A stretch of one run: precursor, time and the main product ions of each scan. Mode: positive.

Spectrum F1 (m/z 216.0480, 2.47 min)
peak_mz = [216.0480,188.0509,170.0390,172.0547,144.0567,143.0488,119.0227,142.0422,171.0424,154.0422,155.0385,198.0374,84.0126,140.0109,185.0643,115.0281,189.0537,174.0349];
RelativeIntensity = [100,27,21,14,12,9,6,5,3,3,2,2,2,2,2,2,2,2];

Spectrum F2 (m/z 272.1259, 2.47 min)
peak_mz = [146.0361,188.0509,114.0276,130.0250,142.0264,270.1750,85.0452,170.0390,272.1248,176.0614,144.0573,143.0567,118.0385,84.0132,209.0903,97.0471,226.1454,226.1180];
RelativeIntensity = [100,80,79,59,49,49,44,42,39,36,35,33,32,27,26,19,18,18];

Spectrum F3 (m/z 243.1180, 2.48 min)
peak_mz = [86.0657,84.0136,241.0808,70.0321,132.0762,84.9970,181.9982,132.0567,197.1106,112.0483,103.0263,241.1227,104.0217,185.0841,107.0568,195.1354,226.0558,95.0554];
RelativeIntensity = [100,74,26,22,19,15,15,13,12,12,10,10,9,9,8,8,8,8];

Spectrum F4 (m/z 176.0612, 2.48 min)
peak_mz = [176.0612,135.0302,108.0169,107.0310,80.0182,145.0280,149.0471,117.0192,81.0009,86.0650,132.0175,90.0032,121.0082,136.0339,132.0545,133.0639,133.0259,120.0187];
RelativeIntensity = [100,35,24,16,14,9,8,8,7,7,7,6,6,6,5,5,5,5];

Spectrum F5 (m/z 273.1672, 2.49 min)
peak_mz = [114.0283,130.0250,162.0440,146.0367,142.0261,188.0528,84.0134,85.0451,170.0390,144.0576,118.0388,143.0567,209.0894,159.0551,97.0464,108.0168,216.0607,258.0743];
RelativeIntensity = [100,77,72,65,56,52,44,34,32,25,24,23,18,17,16,15,15,14];

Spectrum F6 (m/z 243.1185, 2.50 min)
peak_mz = [86.0656,84.0135,132.0764,132.0558,230.0898,181.9971,201.0851,84.9969,70.0312,199.1031,185.0874,241.0861,112.0492,209.1100,159.0726,105.0409,153.0470,150.1064];
RelativeIntensity = [100,73,19,16,16,16,13,13,11,10,9,9,8,8,8,7,7,7];

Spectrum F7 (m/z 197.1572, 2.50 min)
peak_mz = [70.0320,154.1367,197.1544,84.0500,121.0032,105.0407,112.0584,155.1402,91.0254,168.0590,137.0819,152.1211,140.1193,135.0277,115.0276,109.0479,93.0421,122.0031];
RelativeIntensity = [100,90,49,46,45,21,19,18,14,14,13,13,13,13,12,11,11,11];

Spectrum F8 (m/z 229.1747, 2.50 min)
peak_mz = [86.0294,98.0311,115.0595,70.0318,227.0694,183.0724,109.9969,108.0166,87.0313,99.0342,91.0236,86.0662,127.0874,198.0859,118.0256,146.0376,158.0755,93.0402];
RelativeIntensity = [100,68,11,9,4,4,4,4,4,4,3,3,3,3,3,3,3,3];

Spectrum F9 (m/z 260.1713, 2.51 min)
peak_mz = [84.9977,120.0545,201.0927,258.1458,260.1706,258.1089,116.0442,199.0581,128.0081,144.0782,153.0476,100.0095,103.0253,185.0518,177.0485,85.9967,195.0611,213.0875];
RelativeIntensity = [100,35,16,12,11,9,9,8,8,8,7,6,6,5,5,5,5,5];

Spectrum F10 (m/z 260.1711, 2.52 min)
peak_mz = [84.9974,120.0542,201.0930,260.1712,144.0781,116.0439,85.9982,100.0097,258.1476,213.0836,217.0437,258.1096,128.0079,177.0485,103.0257,84.0493,185.0504,199.0606];
RelativeIntensity = [100,17,15,11,7,6,6,5,5,4,4,4,3,3,3,3,3,2];

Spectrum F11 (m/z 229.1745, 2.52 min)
peak_mz = [86.0291,98.0309,227.1093,70.0317,183.0726,115.0588,108.0160,209.0984,129.0772,84.0494,86.0659,100.0115,227.0678,91.0240,158.0745,100.9957,99.0332,107.0271];
RelativeIntensity = [100,68,12,12,9,6,5,5,4,4,4,4,3,3,3,3,3,2];

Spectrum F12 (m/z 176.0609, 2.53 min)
peak_mz = [176.0612,135.0306,108.0170,107.0300,80.0177,132.0530,117.0194,149.0475,121.0118,145.0279,120.0187,133.0612,122.0338,86.0654,90.0037,81.0020,136.0341,132.0199];
RelativeIntensity = [100,48,25,16,15,13,11,10,9,8,8,8,7,6,5,5,4,4];

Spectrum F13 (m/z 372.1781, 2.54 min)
peak_mz = [257.1251,103.0103,129.0770,70.0325,116.0432,84.0504,110.0425,86.0660,120.0545,194.1461,108.0171,254.0787,370.1904,258.1291,86.0298,370.1426,253.0768,239.0678];
RelativeIntensity = [100,51,50,34,34,34,34,33,32,30,29,25,23,23,23,22,22,22];

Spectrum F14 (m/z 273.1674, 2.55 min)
peak_mz = [114.0279,130.0246,142.0256,84.0134,162.0444,159.0543,160.0391,96.0144,68.0156,115.0314,113.0432,158.0376,143.0299,127.0864,131.0289,108.0162,210.1305,242.0670];
RelativeIntensity = [100,61,50,34,26,13,12,11,7,7,6,5,4,3,3,3,3,3];

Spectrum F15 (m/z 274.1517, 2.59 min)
peak_mz = [114.0279,162.0444,142.0257,160.0384,84.0133,170.0393,96.0148,108.0168,130.0249,68.0159,107.0218,174.0454,115.0307,135.0303,120.0541,163.0476,161.0393,102.0265];
RelativeIntensity = [100,95,33,30,29,16,12,12,9,8,8,7,6,5,5,4,3,3];

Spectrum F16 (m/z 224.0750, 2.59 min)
peak_mz = [160.0534,132.0561,104.0212,178.0656,93.0276,161.0569,117.0301,207.1313,206.0637,222.1320,120.0534,142.0409,94.0342,130.0396,132.0222,133.0593,118.0390,179.1342];
RelativeIntensity = [100,31,13,11,10,9,5,5,4,4,3,3,3,2,2,2,2,2];

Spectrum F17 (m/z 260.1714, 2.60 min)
peak_mz = [84.9975,201.0934,260.1714,144.0782,258.1465,86.0011,177.0494,137.0827,108.0167,212.0894,167.0641];
RelativeIntensity = [100,13,12,8,5,4,4,3,3,2,2];

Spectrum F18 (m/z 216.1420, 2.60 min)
peak_mz = [102.0264,74.0274,160.0538,187.0679,170.1329,170.0770,186.0815,188.0746,91.0244,173.0517,130.0403,134.0354,142.0410,145.0279,214.0838,161.0482,103.0286,144.0546];
RelativeIntensity = [100,57,12,11,10,7,6,5,5,5,4,4,4,4,4,3,3,3];

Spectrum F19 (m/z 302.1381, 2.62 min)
peak_mz = [159.0697,132.0558,170.0392,130.0400,160.0722,142.0417,114.0282,144.0571,300.1570,116.0435,285.1114,125.0450,70.0322,172.0550,153.0789,133.0592,257.0769,171.0439];
RelativeIntensity = [100,33,19,12,11,9,9,9,7,6,5,4,3,3,3,3,3,3];

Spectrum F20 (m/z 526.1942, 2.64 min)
peak_mz = [275.0930,179.0283,219.0957,161.9999,308.0799,136.0511,233.0433,201.0841,130.0244,240.0535,329.1060,404.1422,276.0955,135.0432,174.0706,137.0182,172.0588,202.0689];
RelativeIntensity = [100,87,86,58,48,44,38,35,22,17,16,14,14,13,13,12,11,11];

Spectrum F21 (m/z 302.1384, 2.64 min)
peak_mz = [159.0693,300.1586,132.0562,228.1335,130.0395,170.0389,227.1255,160.0724,114.0274,116.0444,144.0570,142.0411,181.0780,300.1157,133.0591,285.1113,84.0489,229.1374];
RelativeIntensity = [100,44,39,23,18,16,16,12,11,10,10,8,6,6,6,6,5,5];

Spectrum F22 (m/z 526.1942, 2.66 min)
peak_mz = [179.0278,161.9999,275.0928,219.0964,308.0812,136.0511,273.0779,233.0437,217.0802,130.0248,201.0836,110.0344,116.0444,153.0140,402.1264,129.0765,143.9867,135.0433];
RelativeIntensity = [100,81,58,52,46,41,39,30,30,26,19,16,16,15,14,13,13,13];

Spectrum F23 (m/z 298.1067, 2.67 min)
peak_mz = [254.0778,108.0164,227.0648,298.1062,139.0993,255.0787,121.0136,199.0670,120.0181,228.0683,167.0962,296.1279,109.0207,253.0776,280.0936,279.1568,146.0368,81.0027];
RelativeIntensity = [100,73,57,39,19,15,14,12,12,9,8,6,5,4,4,4,4,3];

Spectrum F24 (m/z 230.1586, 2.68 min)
peak_mz = [98.0309,87.0135,116.0437,70.0320,86.0297,99.0343,171.0336,69.0001,173.0519];
RelativeIntensity = [100,30,24,19,5,4,4,3,2];

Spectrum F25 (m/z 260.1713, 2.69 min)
peak_mz = [137.0827,195.0613,177.0492,167.0640,258.1460,84.9975,138.0883,196.0643,178.0533,181.0442,110.0556,153.0467,199.0565,168.0670,217.0435,205.0576,171.0584,152.0389];
RelativeIntensity = [100,86,83,53,33,28,20,19,14,12,12,11,11,10,8,8,7,7];

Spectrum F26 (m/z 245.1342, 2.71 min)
peak_mz = [209.1107,140.0828,95.0563,184.1135,166.1012,158.0954,123.0544,227.1223,138.1033,100.0472,128.0446,138.0673,210.1140,129.0479,112.0849,166.0644,141.0859,97.0717];
RelativeIntensity = [100,65,37,32,32,27,26,14,13,12,12,12,11,9,8,8,7,7];

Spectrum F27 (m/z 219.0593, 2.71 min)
peak_mz = [173.0501,146.0367,174.0536,133.0271,145.0522,118.0386,172.0429,155.0381];
RelativeIntensity = [100,16,11,8,5,4,3,2];

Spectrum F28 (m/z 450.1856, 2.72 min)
peak_mz = [145.0370,177.0124,130.0246,199.0529,99.0263,195.0243,153.0432,177.9964,181.0409,288.0517,256.0792,131.0222,306.0637,127.0245,231.0273,175.0584,274.0902,84.0137];
RelativeIntensity = [100,85,73,46,36,25,23,23,17,12,12,11,10,10,10,8,8,8];

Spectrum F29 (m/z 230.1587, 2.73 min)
peak_mz = [98.0310,87.0134,116.0436,70.0320,171.0346,99.0343,86.0290,69.0000,213.0479,109.0234];
RelativeIntensity = [100,29,27,24,12,6,5,4,4,3];

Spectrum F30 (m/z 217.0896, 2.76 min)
peak_mz = [173.0502,146.0365,155.0462,133.0273,174.0533,176.0611,111.0164,145.0523,118.0384,134.0347,83.0178,172.0424,156.0463,120.0175];
RelativeIntensity = [100,19,10,10,7,7,6,5,4,4,4,3,3,2];

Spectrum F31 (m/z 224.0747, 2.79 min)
peak_mz = [160.0535,132.0557,104.0211,178.0657,161.0569,93.0275,117.0307,206.0631,118.0376,84.9973,142.0416,196.0677,133.0596,94.0342,222.0827,130.0407,132.0201];
RelativeIntensity = [100,35,15,11,10,10,5,5,3,3,3,3,2,2,2,2,2];

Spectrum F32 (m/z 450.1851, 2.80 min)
peak_mz = [217.0897,239.0742,173.0594,177.0124,145.0372,130.0244,199.0524,218.0939,155.0477,99.0262,116.0439,234.1172,136.0504,131.0234,195.0255,153.0429,86.0663,292.1796];
RelativeIntensity = [100,34,32,29,28,24,16,12,11,11,9,9,7,7,7,6,6,6];

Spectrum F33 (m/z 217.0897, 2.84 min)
peak_mz = [173.0512,155.0476,111.0165,83.0180,146.0359,133.0276,113.0324,198.1097,127.0504,174.0518,135.0550,145.0512,156.0518,91.0248,170.0764,101.0311,118.0381,117.0433];
RelativeIntensity = [100,44,35,22,19,14,13,10,9,7,7,7,7,7,6,6,5,5];

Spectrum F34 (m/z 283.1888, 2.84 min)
peak_mz = [251.1604,283.1889,225.1430,252.1632,108.0163,179.0652,149.0730,155.9886,92.0197,121.0131,226.1451,207.1325,189.1196,107.0575,111.0277,107.0089,199.1082,121.0747];
RelativeIntensity = [100,71,64,20,15,10,9,9,7,7,7,6,6,6,6,6,5,4];

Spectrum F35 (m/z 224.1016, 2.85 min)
peak_mz = [224.1015,196.0679,142.0418,197.0716,160.0529,157.0529,130.0396,169.0550,139.0992,222.0750,156.0434,143.0385,179.1348,183.0593,153.1152,207.1318,167.0490,91.0251];
RelativeIntensity = [100,65,12,8,5,4,4,4,4,3,3,3,2,2,2,2,2,2];

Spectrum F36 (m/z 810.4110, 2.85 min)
peak_mz = [810.4079,186.1043,129.0780,335.1645,278.1407,381.2058,808.4269,448.2527,807.4090,700.3613,444.2045,807.3478,506.2477,284.1501,314.1964,86.0668,336.1649,243.1189];
RelativeIntensity = [100,29,21,15,11,10,9,7,7,6,5,5,5,5,5,5,4,4];

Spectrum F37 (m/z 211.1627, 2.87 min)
peak_mz = [211.1628,167.1330,97.0470,85.0450,168.1362,209.0872,127.0855,182.0746,109.0732,68.0165,93.0410,81.0389,113.0438,111.0638,91.0242,168.0589,165.0489,109.0470];
RelativeIntensity = [100,68,46,45,6,3,3,3,3,2,2,2,2,2,2,2,2,2];

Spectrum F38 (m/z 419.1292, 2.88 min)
peak_mz = [157.0426,185.0403,419.1291,213.0485,200.0518,199.0442,121.0132,203.0521,186.0438,158.0457,130.0249,129.0442,107.0089,167.0273,214.0520,108.0165,201.0565,198.0363];
RelativeIntensity = [100,94,58,46,37,27,27,20,11,10,10,8,6,6,6,5,5,5];

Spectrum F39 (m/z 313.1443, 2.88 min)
peak_mz = [153.1159,120.0540,181.1138,146.0367,311.1835,311.1369,228.0869,121.0567,154.1194,293.1744,103.0246,111.0640,167.0961,214.0706,97.0461,130.0381,182.1155,70.0318];
RelativeIntensity = [100,99,45,43,20,19,14,12,12,10,8,8,7,7,7,7,7,7];

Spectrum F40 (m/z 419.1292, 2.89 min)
peak_mz = [157.0425,185.0403,419.1288,213.0486,200.0519,199.0445,121.0134,203.0520,186.0435,158.0462,130.0246,248.1132,129.0445,291.1570,167.0280,108.0165,128.0371,107.0091];
RelativeIntensity = [100,88,45,39,30,30,29,18,12,12,10,10,9,7,6,5,5,5];

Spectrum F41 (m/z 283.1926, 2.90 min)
peak_mz = [251.1610,70.0321,225.1436,137.0833,283.1900,252.1631,112.0593,149.0819,194.0870,189.1186,281.1197,150.0914,207.1332,135.0661,107.0578,193.0776,103.0259,107.0209];
RelativeIntensity = [100,53,37,37,35,18,15,11,10,7,6,6,6,6,6,6,6,6];

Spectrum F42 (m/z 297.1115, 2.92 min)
peak_mz = [234.0751,220.0587,233.0678,235.0792,221.0620,217.0721,262.0729,224.0903,295.0961,209.0653,210.0731,222.0732,251.1029,206.0792,236.0876,238.0686,280.0842,163.9952];
RelativeIntensity = [100,73,45,18,12,11,9,9,6,6,4,4,4,3,3,3,3,3];

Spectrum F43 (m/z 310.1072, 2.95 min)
peak_mz = [103.0257,107.0212,131.0240,153.1162,79.0224,162.0444,181.1134,104.0296,252.0614,224.1025,227.0638,105.0409,108.0215,269.0923,132.0250,121.0396,149.0366,310.1110];
RelativeIntensity = [100,41,33,17,16,14,10,8,7,5,5,5,4,4,3,3,2,2];

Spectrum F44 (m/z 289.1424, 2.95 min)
peak_mz = [158.0377,130.0402,243.1334,160.0539,132.0196,289.1424,144.0779,159.0412,275.0896,146.0369,175.0651,187.0665,244.1359,156.0802,257.0789,132.0551,107.0210,245.0766];
RelativeIntensity = [100,33,30,21,14,13,12,10,9,9,8,7,5,5,5,5,4,4];

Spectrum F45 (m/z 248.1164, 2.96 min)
peak_mz = [159.0617,109.0735,88.9753,160.0650,127.0862,161.0584,122.0003,104.9722,97.0718,246.1351,161.0751,67.0203,99.0518,120.0544,75.9896];
RelativeIntensity = [100,13,10,9,7,4,4,3,3,3,3,3,3,3,2];

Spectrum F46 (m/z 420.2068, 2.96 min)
peak_mz = [248.1131,291.1577,146.0366,273.1474,188.0517,274.0734,130.0255,418.2224,163.0653,174.0454,250.1276,249.1169,145.0649,135.0394,292.1597,157.0431,159.0671,144.0571];
RelativeIntensity = [100,72,43,33,32,29,19,18,17,15,15,15,14,13,13,13,13,12];

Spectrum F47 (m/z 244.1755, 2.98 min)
peak_mz = [84.0497,102.0627,130.0609,203.0759,159.0618,200.1259,85.0526,72.0479,198.1668,131.0637,103.0655,158.0750,67.0211,109.0725,107.0572,130.0397,128.0432,82.0338];
RelativeIntensity = [100,62,51,13,10,7,6,6,5,4,4,3,3,3,3,3,3,3];

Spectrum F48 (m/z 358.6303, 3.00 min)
peak_mz = [121.0134,157.0425,185.0401,130.0247,213.0483,84.0135,199.0443,200.0520,108.0168,203.0523,177.0364,239.1058,325.1108,111.0170,222.0781,240.0890,162.0000,257.1175];
RelativeIntensity = [100,83,67,56,53,48,36,30,28,25,19,15,14,13,12,12,11,11];

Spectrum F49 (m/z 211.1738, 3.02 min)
peak_mz = [193.1506,167.1332,194.1535,85.0449,146.0733,168.1366,97.0471,107.0590,70.0320,123.0319,130.0399,109.0391,94.0357,135.0662,168.0529,105.0422,79.0225,154.0452];
RelativeIntensity = [100,69,13,12,6,5,4,4,4,3,3,3,3,3,3,2,2,2];

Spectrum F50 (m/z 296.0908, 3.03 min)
peak_mz = [108.0165,211.0689,223.0697,296.0907,206.0655,280.0953,252.0981,222.0616,195.0724,104.0208,196.0572,224.0735,250.0828,278.1150,121.0140,120.0176,159.0459,239.0668];
RelativeIntensity = [100,86,86,73,58,49,47,40,40,31,31,26,24,23,20,15,15,14];

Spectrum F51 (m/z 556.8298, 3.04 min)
peak_mz = [157.1112,185.1090,314.1597,328.1405,86.0655,229.1028,310.1301,227.0873,441.2285,201.1053,423.2154,555.2419,243.1175,413.2329,555.2909,116.0432,186.1112,350.7092];
RelativeIntensity = [100,53,32,27,24,18,15,14,13,12,12,10,10,10,9,9,8,8];

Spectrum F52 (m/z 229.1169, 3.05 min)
peak_mz = [229.1170,171.0342,186.0586,185.0512,187.0651,213.0471,127.0072,146.0358,120.0182,143.0358,172.0393,108.0165,199.0691,174.0587,119.0592,200.0724,160.0529,130.0402];
RelativeIntensity = [100,76,34,31,14,12,11,10,9,8,7,6,5,5,5,4,4,4];

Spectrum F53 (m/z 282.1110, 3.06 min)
peak_mz = [238.0819,108.0167,211.0690,282.1110,239.0848,183.0711,121.0140,212.0721,104.0213,109.0212,81.0021,264.0993,182.0643,135.0308,107.0206,193.0590,220.0713];
RelativeIntensity = [100,61,51,22,14,8,6,6,6,4,4,3,3,3,2,2,2];

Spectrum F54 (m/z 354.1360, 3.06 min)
peak_mz = [254.0782,227.0651,108.0167,255.0808,354.1372,253.0698,121.0136,308.1292,223.0688,120.0182,239.0674,238.0796,352.1708,197.0413,211.0681,352.2211,237.0830,120.0540];
RelativeIntensity = [100,24,21,19,13,10,8,7,6,6,6,6,5,5,4,4,4,4];

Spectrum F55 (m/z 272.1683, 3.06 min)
peak_mz = [254.1603,123.0544,208.1158,86.0294,214.0794,95.0563,215.0883,255.1640,124.0540,98.0308,105.0417,184.0925,209.1184,190.1044,91.0246,119.0224,147.0310,109.0741];
RelativeIntensity = [100,75,70,29,21,20,15,14,13,11,11,10,9,6,5,5,5,4];

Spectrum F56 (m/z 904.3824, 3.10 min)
peak_mz = [434.1900,471.1834,287.1299,305.1417,472.1407,435.1939,179.0280,359.1559,159.0619,202.1079,472.1848,288.1317,473.1435,306.1449,364.0399,346.0297,127.0868,456.1744];
RelativeIntensity = [100,75,61,50,41,26,25,23,21,18,17,13,10,9,8,7,7,6];

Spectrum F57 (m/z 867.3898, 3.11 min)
peak_mz = [434.1903,287.1303,305.1418,179.0284,359.1553,159.0617,435.1932,202.1080,288.1267,306.1450,436.1901,127.0862,360.1582,162.0000,308.0809,289.1263,307.1411,160.0653];
RelativeIntensity = [100,63,54,28,26,23,22,17,9,8,7,5,5,5,4,4,3,2];

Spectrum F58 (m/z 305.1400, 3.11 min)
peak_mz = [159.0620,120.0541,287.1271,185.0513,203.0627,173.0494,259.1293,229.1176,146.0732,261.1434,286.1417,109.0733,230.1006,244.1283,258.1444,187.0697,288.1310,269.1146];
RelativeIntensity = [100,85,73,64,44,43,33,32,28,28,27,24,24,23,22,21,20,19];

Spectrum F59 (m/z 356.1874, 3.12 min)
peak_mz = [356.1881,241.1056,226.0817,338.1757,251.1036,242.1113,121.0027,240.0991,213.0732,216.0586,243.1099,262.1054,254.1106,242.0798,108.0167,123.0539,354.1903,188.0615];
RelativeIntensity = [100,14,4,3,3,3,3,2,1,1,1,1,1,1,1,1,1,1];

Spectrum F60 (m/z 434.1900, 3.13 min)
peak_mz = [159.0617,162.0002,179.0279,287.1301,127.0860,202.1074,160.0649,233.0436,75.9892,359.1552,109.0739,99.0517,143.9877,130.0249,115.9898,288.1317,184.0957,161.0581];
RelativeIntensity = [100,23,21,20,16,14,9,8,8,8,6,6,5,5,4,4,4,3];

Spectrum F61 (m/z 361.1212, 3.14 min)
peak_mz = [121.0135,108.0166,107.0086,361.1201,111.0164,232.0961,93.0035,359.2070,122.0162,162.1050,65.0052,109.0200,358.2025,130.0254,273.1093,202.0873,214.0692,81.0024];
RelativeIntensity = [100,56,25,23,14,11,11,8,7,4,4,4,4,4,4,3,3,2];

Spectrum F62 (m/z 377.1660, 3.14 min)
peak_mz = [159.0617,122.0008,127.0864,188.0177,160.0646,84.0133,130.0251,142.0081,109.0734,248.1168,161.0586,187.1035,104.9727,202.1075,234.0273];
RelativeIntensity = [100,21,15,8,8,7,7,6,5,4,4,4,2,2,2];

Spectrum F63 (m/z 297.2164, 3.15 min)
peak_mz = [295.1893,70.0318,121.0130,253.1766,250.1189,125.0818,231.0746,249.0869,295.1426,111.0269,153.0786,112.0588,213.1204,148.9996,181.0770,179.0130,213.0624,120.0544];
RelativeIntensity = [100,18,16,13,12,11,10,9,9,8,8,8,7,7,7,7,7,6];

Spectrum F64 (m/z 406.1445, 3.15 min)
peak_mz = [130.0251,404.3116,404.2143,167.0855,116.0443,305.1638,84.0141,404.1577,86.0661,146.0376,120.0548,387.1801,389.2365,277.0922,222.0845,121.0139,188.0539,315.1609];
RelativeIntensity = [100,43,30,25,24,23,21,20,18,18,17,16,16,15,15,15,14,14];

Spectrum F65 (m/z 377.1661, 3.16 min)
peak_mz = [159.0618,122.0008,127.0860,84.0134,160.0650,188.0180,142.0090,109.0738,130.0249,375.1448,161.0594,187.1036,108.0174,249.1322,174.0466,104.9734,248.1182,358.1691];
RelativeIntensity = [100,21,16,12,10,8,7,7,7,5,5,5,4,4,4,4,3,3];

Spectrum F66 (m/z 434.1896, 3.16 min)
peak_mz = [159.0615,161.9998,179.0279,287.1311,202.1072,127.0864,359.1554,160.0646,233.0446,130.0252,174.0450,432.2344,286.1422,75.9888,161.0571,115.9902,288.1329,99.0513];
RelativeIntensity = [100,25,24,22,20,13,11,10,8,8,7,6,6,6,5,5,5,5];

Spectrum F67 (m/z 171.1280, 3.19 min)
peak_mz = [72.0112,171.1280,89.0401,83.0546,73.0154,128.0365,84.0568,84.9278,81.0400,103.0264,91.0248,123.0541];
RelativeIntensity = [100,26,24,19,5,5,3,3,3,2,2,2];

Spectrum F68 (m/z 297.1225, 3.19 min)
peak_mz = [121.0131,107.0088,108.0160,252.0869,220.0545,297.1234,111.0170,93.0036,202.0433,122.0167,253.0903,224.0895,133.0144,109.0202,234.0751,196.0570,221.0564,79.0101];
RelativeIntensity = [100,61,52,30,21,17,16,11,9,7,6,6,6,4,4,4,3,3];

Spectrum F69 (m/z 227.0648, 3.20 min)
peak_mz = [167.0393,185.0510,225.1783,140.0248,225.0882,181.1512,168.0416,95.0201,194.1454,186.0557,91.0243,107.0571,147.0308,213.0476,180.0603,141.1037,105.0411,207.0757];
RelativeIntensity = [100,70,15,15,15,11,11,10,10,9,9,8,7,7,7,6,6,6];

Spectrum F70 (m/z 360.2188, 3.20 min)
peak_mz = [110.0687,360.2196,358.1536,210.1298,225.1426,358.2005,263.0651,138.1042,86.0290,111.0703,137.0346,223.0688,130.0383,172.1124,86.0655,175.0581,180.1536,207.1306];
RelativeIntensity = [100,33,20,15,15,14,10,10,9,8,6,6,6,5,5,5,5,5];

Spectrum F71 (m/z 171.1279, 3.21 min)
peak_mz = [72.0113,89.0400,171.1295,83.0534,81.0383,91.0248,132.0188,115.0281,128.0354,104.0213,118.0388,129.0444,144.0573,73.0141,95.0329,141.0448,143.0582,79.0235];
RelativeIntensity = [100,15,12,11,11,9,8,8,7,6,5,5,5,4,4,4,4,3];

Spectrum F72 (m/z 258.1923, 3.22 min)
peak_mz = [98.0674,116.0804,144.0779,88.0086,124.9735,69.0368,225.0857,256.1645,107.0575,184.0540,213.0879,156.0570,124.0142,135.0925,93.0403,86.0660,104.0782,146.0359];
RelativeIntensity = [100,57,42,18,18,14,12,12,11,10,10,10,9,9,9,8,8,7];

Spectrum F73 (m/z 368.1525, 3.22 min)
peak_mz = [254.0775,227.0653,207.1200,108.0170,255.0811,368.1537,239.0663,253.0711,121.0138,120.0183,206.0869,228.0677,147.0801,196.1144,311.0905,192.0834,199.0662,266.1377];
RelativeIntensity = [100,21,17,16,15,9,5,5,5,4,4,4,3,3,3,3,3,2];

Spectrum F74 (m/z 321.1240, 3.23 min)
peak_mz = [108.0172,319.1991,143.0360,262.1033,321.1248,250.0838,277.0948,121.0128,249.0733,156.0474,260.0699,238.0835,200.0746,244.0922,109.0223,120.0545,242.0383,278.1999];
RelativeIntensity = [100,82,81,70,69,66,64,44,42,31,28,27,27,26,20,20,20,20];

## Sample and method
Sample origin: Agaricus californicus
Acquired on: impact HD
This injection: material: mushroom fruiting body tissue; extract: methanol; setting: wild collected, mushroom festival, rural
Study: Mount Pisgah Mushrooms 2019 Samples
Accession: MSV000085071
